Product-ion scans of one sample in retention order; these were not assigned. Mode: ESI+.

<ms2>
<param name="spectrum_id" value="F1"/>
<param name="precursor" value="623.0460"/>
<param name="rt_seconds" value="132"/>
<x>269.9377 289.9438 291.9413 331.9541 351.9600 393.9673 413.9762 415.9713 455.9865 457.9842 475.9948 477.9907 540.0052 541.0090 558.0175 559.0163 602.0273</x>
<rel>48 61 44 100 77 136 106 166 175 49 156 348 1000 94 338 47 45</rel>
</ms2>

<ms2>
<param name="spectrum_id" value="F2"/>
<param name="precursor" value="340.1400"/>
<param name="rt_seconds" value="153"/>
<x>69.0464 87.0264 98.0618 105.0446 107.0489 108.0519 114.0375 115.0217 115.0411 121.0647 122.0624 126.0369 128.0527 133.0307 135.0428 136.0797 143.0643 160.0430 163.0866 174.0563 189.0700 259.0850</x>
<rel>80 127 51 62 1000 66 354 128 64 86 88 86 207 126 66 51 176 376 108 71 720 48</rel>
</ms2>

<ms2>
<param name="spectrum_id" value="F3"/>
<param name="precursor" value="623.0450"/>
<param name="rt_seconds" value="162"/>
<x>289.9431 331.9520 351.9599 373.9648 393.9702 394.9799 413.9745 415.9726 455.9869 475.9948 477.9895 478.9932 540.0056 541.0060 558.0158</x>
<rel>50 89 73 51 179 48 66 79 169 175 356 45 1000 105 325</rel>
</ms2>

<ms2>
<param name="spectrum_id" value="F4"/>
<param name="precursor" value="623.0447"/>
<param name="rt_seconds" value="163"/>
<x>287.9458 289.9446 290.9252 311.9476 331.9524 351.9598 353.9531 373.9650 393.9710 413.9771 415.9734 455.9886 457.9806 475.9945 477.9899 540.0065 541.0101 558.0158 559.0221</x>
<rel>44 42 41 52 122 62 49 42 168 111 102 188 72 213 337 1000 140 295 48</rel>
</ms2>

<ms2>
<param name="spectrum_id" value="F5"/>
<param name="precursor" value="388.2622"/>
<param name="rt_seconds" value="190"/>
<x>87.0432 89.0598 90.0631 107.0693 133.0862 133.1360 134.0922 142.0876 177.1130</x>
<rel>79 1000 100 57 479 64 54 45 104</rel>
</ms2>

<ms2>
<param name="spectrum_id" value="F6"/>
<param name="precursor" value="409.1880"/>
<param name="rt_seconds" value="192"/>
<x>135.0561 214.9155 237.1081 292.2496 314.0912 314.8636 349.1855 350.1833 351.1897 381.1284 407.1887 409.1934</x>
<rel>77 43 42 48 50 60 627 87 71 44 1000 115</rel>
</ms2>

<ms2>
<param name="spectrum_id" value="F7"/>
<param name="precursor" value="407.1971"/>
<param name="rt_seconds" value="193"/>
<x>349.1830 350.1885</x>
<rel>1000 203</rel>
</ms2>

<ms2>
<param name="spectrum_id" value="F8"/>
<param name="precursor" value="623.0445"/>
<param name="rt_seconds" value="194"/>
<x>289.9420 331.9541 333.9511 351.9651 353.9608 393.9703 413.9759 415.9734 455.9856 475.9961 477.9901 478.9878 540.0078 541.0103 558.0189</x>
<rel>66 88 50 59 65 226 141 118 156 245 410 62 1000 147 421</rel>
</ms2>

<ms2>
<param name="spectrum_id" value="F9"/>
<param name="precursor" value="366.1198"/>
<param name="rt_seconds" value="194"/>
<x>85.0395 113.0340 114.0369 115.0402 142.0302 160.0427 161.0459 162.0379</x>
<rel>46 110 693 73 40 1000 117 77</rel>
</ms2>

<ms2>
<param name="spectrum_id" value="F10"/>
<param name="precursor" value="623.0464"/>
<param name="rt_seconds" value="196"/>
<x>393.9674 413.9787 415.9731 455.9876 475.9918 477.9893 540.0057 541.0125 558.0180</x>
<rel>124 84 96 116 193 322 1000 115 345</rel>
</ms2>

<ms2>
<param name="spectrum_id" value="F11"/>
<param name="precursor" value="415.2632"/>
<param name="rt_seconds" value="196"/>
<x>87.0433 89.0598 131.0700 133.0856 134.0898 177.1120</x>
<rel>72 1000 39 494 48 128</rel>
</ms2>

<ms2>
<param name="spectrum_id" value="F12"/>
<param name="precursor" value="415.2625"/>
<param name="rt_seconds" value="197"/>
<x>87.0450 89.0594 133.0856 177.1111</x>
<rel>42 1000 452 120</rel>
</ms2>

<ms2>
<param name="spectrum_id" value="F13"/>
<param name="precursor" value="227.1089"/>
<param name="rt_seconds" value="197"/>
<x>84.9600 98.9726 100.9905 113.0350 117.0401 119.0004 126.0445 139.0496 143.0016 145.0177 148.0576 152.0587 161.0638 163.0271 181.0396 183.0783 187.0288 189.0430 190.0511 205.0378 205.0917 207.0541</x>
<rel>115 97 796 140 162 391 179 516 113 898 318 168 456 1000 541 526 154 782 101 135 401 908</rel>
</ms2>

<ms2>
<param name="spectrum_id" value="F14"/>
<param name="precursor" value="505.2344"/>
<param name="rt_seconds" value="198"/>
<x>118.0651 119.0718 135.0652 136.0757 146.0602 252.1029 254.1169 269.1292 270.1332 298.1034 299.1062 315.1336 316.1389 373.1604 387.1652 433.1815 437.2368 438.2401 439.2504 443.1544 461.1702 478.1999</x>
<rel>37 115 33 129 64 49 77 284 32 100 51 485 92 34 35 59 1000 182 49 38 64 66</rel>
</ms2>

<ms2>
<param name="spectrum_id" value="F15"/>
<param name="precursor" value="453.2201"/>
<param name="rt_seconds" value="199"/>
<x>393.2101 394.2120 451.2152 453.2199</x>
<rel>311 83 1000 36</rel>
</ms2>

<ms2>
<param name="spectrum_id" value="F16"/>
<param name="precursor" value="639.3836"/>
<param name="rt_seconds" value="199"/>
<x>86.0969 171.9339 185.1274 211.1557 213.1240 214.1284 314.1700 315.1739 326.2004 427.2648 602.0224 636.2347</x>
<rel>48 48 168 66 1000 109 225 62 47 49 72 50</rel>
</ms2>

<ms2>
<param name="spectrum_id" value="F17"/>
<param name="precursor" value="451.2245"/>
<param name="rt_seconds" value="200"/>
<x>393.2092 394.2123 395.2166</x>
<rel>1000 236 30</rel>
</ms2>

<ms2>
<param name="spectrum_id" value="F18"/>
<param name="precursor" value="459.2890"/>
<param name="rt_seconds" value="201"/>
<x>87.0467 89.0600 117.0925 131.0724 133.0857 134.0859 135.0912 177.1136 178.1192 255.0952 309.2282 313.0085 344.2862 440.1354</x>
<rel>78 1000 38 59 719 41 39 153 37 38 40 42 35 42</rel>
</ms2>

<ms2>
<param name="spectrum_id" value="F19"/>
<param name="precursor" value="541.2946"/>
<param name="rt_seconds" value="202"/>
<x>207.0546 233.0718 251.0775 277.0964 303.1223 365.1530 391.1589 409.1701 453.2019 481.2618 482.2667 497.2266 498.2253 499.2329 523.2661</x>
<rel>47 117 55 171 51 34 34 49 141 119 47 1000 116 54 36</rel>
</ms2>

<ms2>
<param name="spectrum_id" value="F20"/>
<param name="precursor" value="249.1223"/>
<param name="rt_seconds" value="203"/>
<x>100.9913 119.0014 124.9916 126.0436 139.0508 145.0164 148.0564 152.0584 161.0644 163.0274 174.0737 181.0368 183.0775 189.0429 190.0469 205.0906 207.0527 225.0659 227.1037 231.0562 233.0694 234.0715</x>
<rel>253 203 61 109 253 599 173 94 690 574 128 165 400 669 60 469 590 78 713 75 1000 91</rel>
</ms2>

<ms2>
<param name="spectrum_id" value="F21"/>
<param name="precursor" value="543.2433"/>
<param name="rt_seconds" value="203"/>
<x>207.0551 233.0688 251.0817 252.0842 277.0959 303.1122 321.1205 347.1366 365.1483 391.1664 409.1849 410.1736 453.1996 454.1952 481.2647 482.2633 497.2260 498.2279 499.2322 541.2775</x>
<rel>48 112 154 35 298 135 88 48 56 34 63 30 215 40 40 31 1000 234 46 39</rel>
</ms2>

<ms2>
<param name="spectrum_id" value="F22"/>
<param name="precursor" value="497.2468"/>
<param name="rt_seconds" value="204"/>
<x>437.2360 438.2406 495.2413</x>
<rel>266 53 1000</rel>
</ms2>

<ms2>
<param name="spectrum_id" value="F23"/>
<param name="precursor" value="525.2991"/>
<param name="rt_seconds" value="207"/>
<x>525.2891 525.5931 525.6761</x>
<rel>1000 18 13</rel>
</ms2>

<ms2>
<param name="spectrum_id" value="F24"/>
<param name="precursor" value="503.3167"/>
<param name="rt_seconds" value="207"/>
<x>87.0440 89.0597 90.0634 131.0715 133.0860 134.0898 177.1120</x>
<rel>102 1000 56 32 768 55 141</rel>
</ms2>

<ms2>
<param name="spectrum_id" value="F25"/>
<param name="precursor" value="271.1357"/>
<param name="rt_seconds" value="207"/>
<x>100.9906 139.0515 145.0170 148.0573 161.0647 163.0278 174.0723 181.0385 183.0773 189.0437 196.0858 205.0908 207.0544 218.0986 225.0643 227.1038 233.0699 240.1114 249.1162 251.0804 252.0840 259.0858</x>
<rel>164 193 341 108 657 484 238 190 427 570 213 265 603 93 127 525 993 78 1000 632 86 109</rel>
</ms2>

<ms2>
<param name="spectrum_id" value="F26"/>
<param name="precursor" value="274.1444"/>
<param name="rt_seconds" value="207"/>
<x>111.0410 119.0006 120.0473 129.0525 145.0179 161.0646 163.0294 181.0364 189.0436 190.0475 193.0677 207.0533 208.0562 211.0495 227.1054 229.1038 233.0692 234.0733 250.1207 251.0814 252.0824 272.1307</x>
<rel>245 258 409 265 490 525 496 289 1000 307 332 593 304 261 250 239 670 604 349 525 310 370</rel>
</ms2>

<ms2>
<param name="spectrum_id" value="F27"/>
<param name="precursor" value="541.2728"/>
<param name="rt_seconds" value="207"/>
<x>271.1305 277.0933</x>
<rel>575 1000</rel>
</ms2>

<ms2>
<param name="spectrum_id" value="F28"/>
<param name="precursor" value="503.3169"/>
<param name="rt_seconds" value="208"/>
<x>87.0441 89.0597 90.0635 133.0858 134.0898 177.1121</x>
<rel>93 1000 62 771 56 216</rel>
</ms2>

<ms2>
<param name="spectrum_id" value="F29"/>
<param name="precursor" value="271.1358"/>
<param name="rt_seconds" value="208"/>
<x>100.9912 139.0517 145.0164 152.0580 160.0548 161.0644 163.0280 174.0723 181.0378 183.0780 189.0433 190.0454 196.0853 205.0914 207.0538 218.0986 225.0648 227.1046 233.0700 249.1174 251.0810 259.0822</x>
<rel>207 189 416 100 83 793 401 267 129 313 801 76 239 283 624 108 122 440 1000 923 717 85</rel>
</ms2>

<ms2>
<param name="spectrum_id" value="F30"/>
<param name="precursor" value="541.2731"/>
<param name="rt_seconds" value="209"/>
<x>213.0876 495.6604 498.9904 515.8881 516.1028 539.2703</x>
<rel>198 171 171 198 246 1000</rel>
</ms2>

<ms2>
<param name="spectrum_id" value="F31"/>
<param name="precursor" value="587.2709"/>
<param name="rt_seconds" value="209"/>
<x>207.0540 233.0713 251.0827 277.0970 303.1107 321.1228 347.1380 365.1457 453.1892 497.2291 525.2830 526.2908 541.2524 542.2570 543.2523 585.3047</x>
<rel>54 77 63 236 53 87 42 39 54 217 48 33 1000 244 49 50</rel>
</ms2>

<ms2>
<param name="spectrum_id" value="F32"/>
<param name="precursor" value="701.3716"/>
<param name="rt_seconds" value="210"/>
<x>163.0419 229.1525 585.9169 629.2858 644.0121</x>
<rel>174 554 163 211 1000</rel>
</ms2>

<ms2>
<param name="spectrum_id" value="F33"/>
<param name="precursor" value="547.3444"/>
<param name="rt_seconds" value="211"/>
<x>87.0441 89.0596 90.0632 131.0703 133.0859 134.0892 175.0975 177.1124</x>
<rel>85 946 48 54 1000 78 31 221</rel>
</ms2>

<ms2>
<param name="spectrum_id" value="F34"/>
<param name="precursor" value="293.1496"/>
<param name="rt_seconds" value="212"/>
<x>100.9907 139.0516 145.0172 161.0644 163.0280 174.0723 181.0384 183.0778 189.0437 196.0855 205.0918 207.0544 218.0985 227.1045 233.0702 234.0743 240.1117 249.1164 251.0802 259.0863 271.1301 277.0963</x>
<rel>95 101 209 396 230 219 88 255 446 293 174 449 191 198 775 92 128 369 524 91 1000 658</rel>
</ms2>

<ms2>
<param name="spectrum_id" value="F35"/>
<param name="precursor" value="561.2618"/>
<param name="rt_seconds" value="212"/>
<x>87.0442 89.0597 131.0700 133.0858 134.0888 177.1123 221.1384 293.1423 547.3320</x>
<rel>74 684 49 1000 40 313 50 47 133</rel>
</ms2>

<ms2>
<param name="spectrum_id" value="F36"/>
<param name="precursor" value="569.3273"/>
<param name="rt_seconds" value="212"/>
<x>293.1437</x>
<rel>1000</rel>
</ms2>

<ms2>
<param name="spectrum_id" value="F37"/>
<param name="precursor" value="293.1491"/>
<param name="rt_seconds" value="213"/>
<x>89.0589 100.9912 139.0518 145.0168 161.0653 163.0273 174.0727 183.0774 189.0428 196.0858 205.0919 207.0541 218.0990 227.1039 233.0698 234.0737 240.1118 249.1169 251.0804 259.0861 271.1301 277.0970</x>
<rel>94 95 119 253 497 210 244 347 481 291 216 494 226 274 913 115 146 488 662 90 1000 753</rel>
</ms2>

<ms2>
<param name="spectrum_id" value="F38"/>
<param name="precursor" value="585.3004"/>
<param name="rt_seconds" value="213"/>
<x>129.0980 233.0699 293.1431 321.0346 462.0338 583.2941</x>
<rel>391 291 426 318 322 1000</rel>
</ms2>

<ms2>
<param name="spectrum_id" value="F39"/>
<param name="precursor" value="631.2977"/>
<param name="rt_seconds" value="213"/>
<x>233.0703 251.0796 277.0957 321.1223 347.1385 391.1682 497.2312 541.2553 542.2584 569.3177 585.2809 586.2847 587.2888 613.2714</x>
<rel>80 40 140 67 35 51 36 121 35 135 1000 275 75 34</rel>
</ms2>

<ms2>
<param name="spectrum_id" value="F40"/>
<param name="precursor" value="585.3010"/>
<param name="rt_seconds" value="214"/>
<x>525.2934 583.2936</x>
<rel>73 1000</rel>
</ms2>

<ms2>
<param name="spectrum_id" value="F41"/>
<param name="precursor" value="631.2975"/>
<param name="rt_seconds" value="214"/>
<x>251.0844 277.0985 321.1189 541.2541 542.2460 569.3118 585.2791 586.2879 629.3327</x>
<rel>63 101 64 96 52 132 1000 175 103</rel>
</ms2>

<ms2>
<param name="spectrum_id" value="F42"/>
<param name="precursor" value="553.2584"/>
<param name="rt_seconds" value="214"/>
<x>392.8424 495.2344 496.2493 553.2504</x>
<rel>55 145 111 1000</rel>
</ms2>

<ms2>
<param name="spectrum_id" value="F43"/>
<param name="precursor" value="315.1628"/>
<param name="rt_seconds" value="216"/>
<x>145.0169 161.0649 163.0284 174.0728 183.0777 189.0434 196.0858 205.0911 207.0546 218.0993 227.1039 233.0701 240.1115 249.1169 251.0800 259.0851 262.1248 271.1302 277.0955 293.1437 294.1466 303.1133</x>
<rel>125 297 141 187 204 265 351 163 325 276 190 625 228 174 417 98 110 363 544 1000 70 98</rel>
</ms2>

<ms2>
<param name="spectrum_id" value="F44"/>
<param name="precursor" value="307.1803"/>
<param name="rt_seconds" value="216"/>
<x>87.0449 89.0598 90.0633 122.0615 131.0659 133.0858 134.0911 144.0751 147.0500 166.0862 167.0822 173.0755 177.1122 178.1156 188.0981 217.0964 221.1387 243.1108 261.1218 287.1419 303.1432 305.1463</x>
<rel>35 1000 59 54 127 804 84 204 44 88 37 51 259 65 73 82 67 33 53 41 56 43</rel>
</ms2>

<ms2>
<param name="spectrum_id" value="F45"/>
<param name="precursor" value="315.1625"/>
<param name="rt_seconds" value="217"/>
<x>89.0599 139.0524 145.0179 161.0648 163.0288 174.0722 183.0777 189.0434 196.0858 205.0912 207.0546 218.0987 227.1035 233.0700 240.1111 249.1166 251.0807 262.1259 271.1299 277.0957 293.1434 303.1113</x>
<rel>84 83 117 266 100 250 196 237 199 148 240 277 155 533 195 106 422 113 257 493 1000 106</rel>
</ms2>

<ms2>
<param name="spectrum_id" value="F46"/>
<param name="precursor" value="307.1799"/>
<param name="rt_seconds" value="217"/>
<x>73.0297 87.0441 89.0597 90.0638 131.0719 132.0603 133.0850 144.0716 149.0475 166.0887 173.0809 177.1117 178.1130 188.0968 191.0805 199.0950 217.0974 221.1380 250.9421 265.1655 305.1533</x>
<rel>43 78 1000 56 83 37 813 116 31 73 36 352 86 44 44 33 74 79 33 38 81</rel>
</ms2>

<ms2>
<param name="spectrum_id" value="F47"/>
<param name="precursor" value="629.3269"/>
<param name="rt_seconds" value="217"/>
<x>315.1544 316.1644 316.1978 627.3197</x>
<rel>872 202 199 1000</rel>
</ms2>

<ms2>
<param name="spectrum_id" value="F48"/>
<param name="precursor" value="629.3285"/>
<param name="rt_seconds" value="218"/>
<x>569.3137 627.3197</x>
<rel>58 1000</rel>
</ms2>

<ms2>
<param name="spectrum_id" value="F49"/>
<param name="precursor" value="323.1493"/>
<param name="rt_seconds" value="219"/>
<x>84.9644 138.0312 147.0380 159.0481 160.0416 161.0660 163.0232 168.0562 177.0390 181.0653 189.0468 196.0835 205.0896 227.1050 233.0719 247.0997 249.0414 249.1149 260.9427 262.9263 313.0625</x>
<rel>390 465 272 657 408 390 329 1000 286 517 301 333 535 446 329 380 296 460 272 329 268</rel>
</ms2>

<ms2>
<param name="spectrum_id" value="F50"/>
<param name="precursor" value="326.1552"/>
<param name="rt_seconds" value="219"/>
<x>89.0608 133.0850 177.1102 210.1096</x>
<rel>1000 412 468 170</rel>
</ms2>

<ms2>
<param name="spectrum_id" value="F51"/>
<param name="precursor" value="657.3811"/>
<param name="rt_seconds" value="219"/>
<x>657.3690 657.7085 657.8013</x>
<rel>1000 28 20</rel>
</ms2>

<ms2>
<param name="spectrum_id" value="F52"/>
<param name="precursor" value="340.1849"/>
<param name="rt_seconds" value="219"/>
<x>89.0595 120.0470 133.0858 174.0713 177.1113 189.0432 196.0858 207.0562 218.1013 233.0705 234.0722 240.1117 251.0797 277.0979 278.1010 315.6580 316.1593 321.1201 337.1703 337.6717 338.1726 338.6750</x>
<rel>75 33 60 44 32 41 46 53 45 95 37 31 70 104 36 209 78 45 102 1000 311 79</rel>
</ms2>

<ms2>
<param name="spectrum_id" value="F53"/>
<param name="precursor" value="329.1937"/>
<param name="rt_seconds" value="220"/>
<x>87.0440 89.0598 90.0641 131.0694 133.0862 134.0893 144.0760 166.0892 177.1123 178.1150 217.1055 221.1390</x>
<rel>57 1000 46 64 740 36 174 34 401 33 40 98</rel>
</ms2>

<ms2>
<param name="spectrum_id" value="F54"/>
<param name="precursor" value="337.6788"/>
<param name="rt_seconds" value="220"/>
<x>89.0600 161.0650 174.0730 183.0781 189.0440 196.0862 205.0923 207.0543 218.0988 227.1050 233.0701 240.1124 249.1177 251.0812 262.1251 271.1306 277.0964 293.1447 303.1118 315.1569 315.6591 321.1225</x>
<rel>133 179 164 183 233 332 119 227 323 107 581 285 104 392 156 127 516 252 114 1000 280 285</rel>
</ms2>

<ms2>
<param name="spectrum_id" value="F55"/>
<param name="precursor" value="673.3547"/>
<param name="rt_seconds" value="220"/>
<x>673.3414</x>
<rel>1000</rel>
</ms2>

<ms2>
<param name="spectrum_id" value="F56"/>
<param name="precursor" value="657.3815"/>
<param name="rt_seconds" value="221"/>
<x>657.3690 657.7098 657.8013</x>
<rel>1000 22 16</rel>
</ms2>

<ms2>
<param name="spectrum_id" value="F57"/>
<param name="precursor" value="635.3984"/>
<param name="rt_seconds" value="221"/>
<x>87.0445 89.0598 90.0630 131.0700 133.0859 134.0893 175.0963 177.1123 221.1384</x>
<rel>86 778 35 60 1000 83 43 325 51</rel>
</ms2>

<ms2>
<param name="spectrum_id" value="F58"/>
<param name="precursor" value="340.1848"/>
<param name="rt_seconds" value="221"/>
<x>89.0588 111.0424 133.0846 145.0187 161.0647 183.0805 189.0440 196.0875 207.0550 218.0989 233.0704 251.0788 277.0977 278.1021 315.1549 315.6592 316.1602 321.1222 337.1691 337.6717 338.1733 338.6744</x>
<rel>44 41 66 43 60 39 66 54 52 43 144 85 109 66 40 208 60 59 124 1000 309 54</rel>
</ms2>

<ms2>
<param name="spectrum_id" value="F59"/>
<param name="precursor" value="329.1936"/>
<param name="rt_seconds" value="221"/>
<x>87.0440 89.0596 90.0637 131.0703 133.0861 134.0907 144.0755 177.1118 178.1171 221.1383 287.1468</x>
<rel>62 1000 45 76 611 31 137 341 42 46 48</rel>
</ms2>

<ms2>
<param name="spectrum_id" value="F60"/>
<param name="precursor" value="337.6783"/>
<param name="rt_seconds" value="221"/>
<x>89.0599 161.0638 174.0726 183.0785 189.0434 196.0856 205.0918 207.0547 218.0999 233.0698 240.1131 249.1174 251.0804 262.1247 271.1321 277.0968 284.1385 293.1432 303.1126 315.1568 315.6608 321.1233</x>
<rel>207 168 277 170 256 339 146 229 369 474 337 162 396 221 124 578 143 316 177 1000 302 273</rel>
</ms2>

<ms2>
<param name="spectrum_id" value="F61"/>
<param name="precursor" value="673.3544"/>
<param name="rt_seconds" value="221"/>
<x>216.9215 671.3490</x>
<rel>42 1000</rel>
</ms2>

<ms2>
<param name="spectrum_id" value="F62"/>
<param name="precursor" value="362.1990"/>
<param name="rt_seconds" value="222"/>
<x>89.0600 120.0495 133.0854 144.0786 177.1111 218.0979 337.6739 359.1819 359.6843 360.1845 360.6842</x>
<rel>180 66 160 89 66 63 151 152 1000 351 120</rel>
</ms2>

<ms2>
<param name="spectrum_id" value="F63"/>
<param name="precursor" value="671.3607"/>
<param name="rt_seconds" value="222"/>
<x>613.3420</x>
<rel>1000</rel>
</ms2>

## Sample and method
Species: Homo sapiens
Acquired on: maXis
Preparation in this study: Fecal extracts analysed by C18 reversed-phase UHPLC coupled to a high-resolution Q-Exactive mass spectrometer.
Study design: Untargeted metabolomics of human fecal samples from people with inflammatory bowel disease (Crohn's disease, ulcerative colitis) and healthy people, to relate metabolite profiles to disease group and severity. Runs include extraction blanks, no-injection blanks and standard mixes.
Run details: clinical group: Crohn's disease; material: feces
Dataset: IBD Severity Part 2 Human Samples
